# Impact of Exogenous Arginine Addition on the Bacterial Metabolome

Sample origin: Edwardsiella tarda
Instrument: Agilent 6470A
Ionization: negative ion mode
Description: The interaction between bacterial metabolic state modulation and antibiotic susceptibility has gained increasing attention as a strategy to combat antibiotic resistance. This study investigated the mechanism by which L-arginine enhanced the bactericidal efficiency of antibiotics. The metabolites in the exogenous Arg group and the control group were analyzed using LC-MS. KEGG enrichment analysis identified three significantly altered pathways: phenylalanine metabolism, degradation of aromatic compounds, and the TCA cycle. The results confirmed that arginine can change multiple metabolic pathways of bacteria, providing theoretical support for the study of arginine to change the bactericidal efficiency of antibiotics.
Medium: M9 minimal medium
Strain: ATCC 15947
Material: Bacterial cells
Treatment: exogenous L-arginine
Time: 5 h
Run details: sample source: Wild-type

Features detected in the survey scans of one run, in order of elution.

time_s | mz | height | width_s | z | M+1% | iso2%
14 | 295.067 | 1.1e6 | 16 | - | - | -
14 | 235.045 | 1.1e6 | 20 | - | - | -
14 | 132.958 | 9.4e5 | 11 | - | - | -
14 | 106.942 | 8.8e5 | 10 | - | - | -
14 | 349.887 | 8.7e5 | 11 | - | - | -
14 | 308.899 | 7.6e5 | 8 | - | - | -
14 | 146.960 | 6.8e5 | 5 | - | - | -
14 | 248.863 | 6.2e5 | 8 | - | - | -
14 | 212.878 | 6.1e5 | 9 | - | - | -
14 | 175.849 | 5.8e5 | 8 | - | - | -
14 | 194.868 | 5.5e5 | 11 | - | - | -
14 | 193.860 | 4.6e5 | 9 | - | - | -
14 | 308.883 | 4.5e5 | 10 | - | - | -
14 | 278.863 | 4.5e5 | 5 | - | - | -
14 | 149.961 | 4.3e5 | 8 | - | - | -
14 | 351.093 | 4.3e5 | 18 | - | - | -
15 | 123.945 | 2.3e6 | 10 | - | - | -
15 | 161.947 | 2.2e6 | 4 | - | - | -
15 | 356.830 | 2.2e6 | 7 | - | - | -
15 | 151.940 | 2.1e6 | 8 | - | - | -
15 | 263.888 | 1.8e6 | 8 | - | - | -
15 | 177.956 | 1.7e6 | 8 | - | - | -
15 | 205.935 | 1.5e6 | 8 | - | - | -
15 | 267.072 | 1.3e6 | 18 | - | - | -
15 | 291.883 | 1.2e6 | 8 | - | - | -
15 | 350.858 | 1.0e6 | 7 | - | - | -
15 | 253.918 | 9.0e5 | 8 | - | - | -
15 | 420.788 | 8.9e5 | 8 | - | - | -
15 | 165.956 | 8.4e5 | 7 | - | - | -
15 | 239.077 | 7.5e5 | 18 | - | - | -
15 | 469.156 | 7.2e5 | 19 | - | - | -
15 | 413.791 | 6.8e5 | 8 | - | - | -
15 | 293.051 | 6.4e5 | 19 | - | - | -
15 | 379.820 | 6.2e5 | 3 | - | - | -
15 | 525.738 | 6.1e5 | 6 | - | - | -
15 | 251.040 | 6.0e5 | 18 | - | - | -
15 | 380.815 | 5.5e5 | 10 | - | - | -
15 | 257.913 | 5.0e5 | 8 | - | - | -
15 | 279.035 | 4.8e5 | 14 | - | - | -
15 | 123.901 | 4.8e5 | 8 | - | - | -
15 | 483.833 | 4.7e5 | 5 | - | - | -
15 | 293.876 | 4.0e6 | 7 | - | - | -
15 | 239.903 | 3.9e6 | 6 | - | - | -
15 | 497.812 | 3.7e6 | 6 | 1 | 12 | 14
15 | 305.860 | 3.6e6 | 6 | - | - | -
15 | 193.951 | 3.1e6 | 7 | - | - | -
15 | 219.951 | 2.5e6 | 7 | - | - | -
15 | 324.895 | 2.2e6 | 7 | - | - | -
15 | 309.855 | 2.0e6 | 5 | - | - | -
15 | 285.908 | 1.9e6 | 5 | - | - | -
15 | 441.786 | 1.4e6 | 7 | - | - | -
15 | 197.928 | 1.1e6 | 6 | - | - | -
15 | 233.930 | 9.4e5 | 7 | - | - | -
15 | 512.707 | 9.0e5 | 7 | - | - | -
15 | 176.923 | 8.4e5 | 8 | - | - | -
15 | 390.866 | 8.0e5 | 7 | - | - | -
15 | 197.902 | 7.4e5 | 5 | - | - | -
15 | 311.852 | 7.3e5 | 5 | - | - | -
15 | 422.788 | 7.1e5 | 7 | - | - | -
15 | 496.788 | 6.6e5 | 6 | - | - | -
15 | 435.773 | 6.3e5 | 6 | - | - | -
15 | 495.817 | 6.2e5 | 6 | - | - | -
15 | 441.822 | 6.0e5 | 5 | - | - | -
15 | 468.831 | 5.6e5 | 6 | - | - | -
15 | 424.818 | 5.3e5 | 4 | - | - | -
15 | 539.714 | 5.0e5 | 6 | - | - | -
15 | 193.034 | 4.6e5 | 19 | - | - | -
15 | 379.786 | 4.3e5 | 11 | - | - | -
16 | 221.030 | 5.3e5 | 19 | - | - | -
17 | 154.013 | 1.1e6 | 32 | - | - | -
19 | 185.045 | 4.1e6 | 17 | 1 | 8 | -
19 | 186.052 | 1.2e6 | 16 | - | - | -
19 | 217.034 | 9.2e5 | 17 | - | - | -
19 | 163.024 | 4.9e5 | 16 | - | - | -
19 | 171.101 | 4.9e5 | 16 | - | - | -
19 | 243.050 | 4.4e5 | 16 | - | - | -
21 | 124.015 | 1.8e6 | 18 | - | - | -
21 | 172.037 | 1.5e6 | 16 | - | - | -
21 | 112.015 | 3.7e6 | 17 | - | - | -
21 | 145.049 | 2.7e6 | 17 | 1 | 8 | -
21 | 174.052 | 6.5e5 | 16 | - | - | -
21 | 160.036 | 6.5e5 | 16 | - | - | -
21 | 149.044 | 5.7e5 | 16 | - | - | -
21 | 158.057 | 4.5e5 | 16 | - | - | -
22 | 125.995 | 2.8e6 | 9 | 1 | 6 | -
22 | 156.042 | 1.9e6 | 18 | - | - | -
22 | 154.026 | 1.2e6 | 16 | - | - | -
22 | 220.146 | 2.0e6 | 18 | 1 | 19 | -
22 | 199.024 | 8.8e5 | 32 | - | - | -
23 | 238.069 | 1.0e6 | 16 | - | - | -
23 | 158.016 | 5.9e5 | 16 | - | - | -
23 | 128.006 | 4.7e5 | 16 | - | - | -
24 | 180.029 | 5.3e5 | 16 | - | - | -
24 | 175.024 | 1.4e6 | 18 | - | - | -
24 | 144.005 | 1.2e6 | 16 | - | - | -
24 | 185.008 | 1.2e6 | 16 | 1 | 10 | -
24 | 155.106 | 5.9e5 | 16 | - | - | -
24 | 144.029 | 5.3e5 | 16 | - | - | -
25 | 128.034 | 4.0e6 | 18 | 1 | 6 | -
25 | 154.997 | 1.4e6 | 18 | - | - | -
25 | 130.026 | 1.3e6 | 16 | 1 | 8 | -
25 | 170.021 | 1.2e6 | 16 | - | - | -
25 | 173.008 | 1.0e6 | 16 | - | - | -
25 | 110.023 | 7.4e5 | 16 | - | - | -
25 | 203.019 | 6.9e5 | 31 | - | - | -
25 | 129.091 | 6.7e5 | 16 | - | - | -
25 | 100.987 | 6.4e5 | 16 | - | - | -
25 | 112.050 | 5.0e5 | 16 | - | - | -
25 | 140.982 | 4.4e5 | 16 | - | - | -
25 | 115.002 | 3.7e6 | 17 | - | - | -
25 | 112.039 | 1.3e6 | 16 | - | - | -
25 | 130.997 | 7.3e5 | 16 | - | - | -
25 | 130.050 | 5.4e5 | 31 | - | - | -
26 | 125.995 | 2.8e6 | 3 | - | - | -
26 | 142.997 | 1.2e6 | 16 | - | - | -
26 | 128.010 | 1.1e6 | 18 | - | - | -
26 | 188.032 | 7.2e5 | 16 | - | - | -
26 | 111.044 | 6.3e5 | 16 | - | - | -
26 | 215.019 | 5.8e5 | 16 | - | - | -
26 | 127.075 | 5.9e5 | 16 | - | - | -
26 | 146.021 | 5.4e5 | 16 | - | - | -
27 | 174.016 | 5.4e5 | 16 | - | - | -
27 | 124.039 | 6.7e5 | 16 | - | - | -
27 | 252.085 | 5.4e5 | 15 | - | - | -
28 | 145.013 | 2.3e6 | 17 | - | - | -
28 | 108.020 | 1.8e6 | 18 | - | - | -
28 | 255.232 | 8.0e5 | 16 | 1 | 21 | -
28 | 112.003 | 7.0e5 | 30 | - | - | -
28 | 115.075 | 7.0e5 | 16 | - | - | -
28 | 227.201 | 5.4e5 | 16 | 1 | 16 | -
28 | 103.002 | 4.8e5 | 16 | - | - | -
28 | 141.091 | 4.5e5 | 16 | - | - | -
28 | 125.995 | 2.8e6 | 3 | - | - | -
28 | 155.070 | 4.8e5 | 16 | - | - | -
29 | 126.055 | 5.7e5 | 16 | - | - | -
29 | 103.039 | 1.0e6 | 17 | - | - | -
30 | 113.034 | 5.8e5 | 16 | - | - | -
32 | 145.962 | 8.6e5 | 12 | - | - | -
32 | 126.963 | 6.5e5 | 13 | - | - | -
32 | 212.074 | 4.8e5 | 15 | - | - | -
33 | 207.050 | 8.0e5 | 8 | - | - | -
33 | 145.940 | 2.9e6 | 5 | - | - | -
33 | 192.932 | 2.6e6 | 4 | - | - | -
33 | 190.975 | 2.2e6 | 2 | - | - | -
33 | 362.875 | 1.8e6 | 39 | - | - | -
33 | 479.796 | 1.8e6 | 1 | - | - | -
33 | 191.923 | 1.7e6 | 2 | - | - | -
33 | 147.938 | 1.7e6 | 6 | - | - | -
33 | 324.834 | 1.4e6 | 9 | - | - | -
33 | 265.056 | 1.3e6 | 5 | - | - | -
33 | 336.889 | 1.2e6 | 2 | - | - | -
33 | 110.974 | 1.2e6 | 1 | - | - | -
33 | 703.641 | 1.1e6 | 1 | - | - | -
33 | 328.835 | 1.0e6 | 2 | - | - | -
33 | 667.652 | 9.6e5 | 2 | - | - | -
33 | 561.714 | 8.4e5 | 1 | - | - | -
33 | 730.569 | 8.4e5 | 1 | - | - | -
33 | 419.802 | 7.0e5 | 3 | - | - | -
33 | 706.645 | 6.5e5 | 1 | - | - | -
33 | 480.772 | 6.4e5 | 6 | - | - | -
33 | 235.045 | 6.0e5 | 4 | - | - | -
33 | 281.087 | 5.6e5 | 4 | - | - | -
33 | 584.694 | 5.3e5 | 1 | - | - | -
34 | 486.765 | 3.4e6 | 6 | 1 | 17 | 32
34 | 599.716 | 3.1e6 | 2 | - | - | -
34 | 544.690 | 2.4e6 | 4 | - | - | -
34 | 472.759 | 2.1e6 | 7 | 1 | 26 | 48
34 | 336.882 | 2.0e6 | 2 | - | - | -
34 | 496.788 | 1.8e6 | 3 | 1 | 35 | -
34 | 492.770 | 1.8e6 | 3 | - | - | -
34 | 660.709 | 1.7e6 | 2 | - | - | -
34 | 621.710 | 1.5e6 | 1 | - | - | -
34 | 362.783 | 1.2e6 | 2 | - | - | -
34 | 546.688 | 1.0e6 | 6 | - | - | -
34 | 232.931 | 1.0e6 | 33 | - | - | -
34 | 237.061 | 1.0e6 | 12 | - | - | -
34 | 435.811 | 9.8e5 | 2 | - | - | -
34 | 162.932 | 9.4e5 | 4 | - | - | -
34 | 334.880 | 9.2e5 | 34 | - | - | -
34 | 453.822 | 8.8e5 | 4 | - | - | -
34 | 570.712 | 8.7e5 | 2 | - | - | -
34 | 146.970 | 7.8e5 | 4 | - | - | -
34 | 601.717 | 7.6e5 | 3 | - | - | -
34 | 402.850 | 7.4e5 | 8 | - | - | -
34 | 978.478 | 7.4e5 | 1 | - | - | -
34 | 534.803 | 7.0e5 | 3 | - | - | -
34 | 190.915 | 6.3e5 | 4 | - | - | -
34 | 494.789 | 6.3e5 | 2 | - | - | -
34 | 654.677 | 6.2e5 | 6 | - | - | -
34 | 522.770 | 5.6e5 | 3 | - | - | -
34 | 500.764 | 5.3e5 | 3 | - | - | -
34 | 687.642 | 5.2e5 | 2 | - | - | -
34 | 502.760 | 2.5e6 | 3 | - | - | -
34 | 106.942 | 2.0e6 | 15 | - | - | -
34 | 469.780 | 1.9e6 | 3 | 1 | 32 | -
34 | 441.785 | 1.8e6 | 2 | - | - | -
34 | 455.785 | 1.7e6 | 4 | - | - | -
34 | 586.688 | 1.7e6 | 2 | 1 | 28 | 46
34 | 251.077 | 1.6e6 | 5 | - | - | -
34 | 320.864 | 1.5e6 | 9 | - | - | -
